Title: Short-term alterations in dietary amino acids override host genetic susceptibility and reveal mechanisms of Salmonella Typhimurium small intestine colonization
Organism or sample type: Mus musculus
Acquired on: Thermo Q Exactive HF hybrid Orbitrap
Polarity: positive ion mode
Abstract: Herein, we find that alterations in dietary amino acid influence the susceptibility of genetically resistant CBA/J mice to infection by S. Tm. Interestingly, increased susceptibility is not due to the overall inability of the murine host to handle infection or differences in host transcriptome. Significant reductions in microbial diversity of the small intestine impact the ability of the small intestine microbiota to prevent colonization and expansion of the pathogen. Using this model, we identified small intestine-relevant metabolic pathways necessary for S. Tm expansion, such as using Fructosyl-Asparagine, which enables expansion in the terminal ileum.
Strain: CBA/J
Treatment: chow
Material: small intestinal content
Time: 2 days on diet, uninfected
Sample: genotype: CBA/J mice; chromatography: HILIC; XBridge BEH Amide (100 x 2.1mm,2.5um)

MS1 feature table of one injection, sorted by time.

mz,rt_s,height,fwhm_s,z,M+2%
188.0918,440,9.4e5,5,-,-
930.4312,440,5.9e5,5,-,-
892.4720,441,9.2e5,6,2,-
296.1241,441,6.2e5,5,-,-
518.2953,441,5.6e5,5,2,-
278.1170,441,7.6e5,5,-,-
244.1293,441,1.2e6,6,1,-
175.1078,441,6.3e5,9,1,-
462.2557,442,1.2e6,5,1,-
494.8115,442,5.5e5,2,-,-
419.2135,442,4.7e5,6,-,-
159.0765,443,1.0e6,5,1,-
266.1863,443,6.8e5,5,1,-
431.2136,443,5.2e5,9,-,-
456.3179,443,1.4e6,7,-,-
369.1744,444,1.6e6,5,1,-
130.0976,444,6.6e5,4,-,-
844.3829,444,1.5e6,5,1,-
993.4519,444,1.4e6,4,1,15
757.3876,444,8.9e5,5,-,-
290.1710,445,5.2e5,5,-,-
302.1346,445,5.1e5,7,1,-
376.1713,445,7.0e5,17,1,-
374.1193,445,6.0e5,5,-,-
693.3564,445,7.5e5,8,1,-
844.8845,445,1.1e6,5,-,-
275.1349,445,1.0e6,5,-,-
232.1292,445,9.5e5,4,-,-
233.1133,446,2.6e6,5,1,-
252.1441,446,5.8e5,5,-,-
283.1400,447,7.2e5,5,1,-
205.1184,447,3.7e6,2,-,-
74.0600,447,1.7e6,6,-,-
366.2135,447,1.1e6,12,-,-
906.4200,447,7.1e5,5,1,15
748.4051,447,5.6e5,7,1,-
914.4942,447,5.5e5,5,1,15
388.2189,447,2.6e6,5,-,-
184.0718,447,2.1e6,5,1,-
102.0551,447,1.9e6,5,-,-
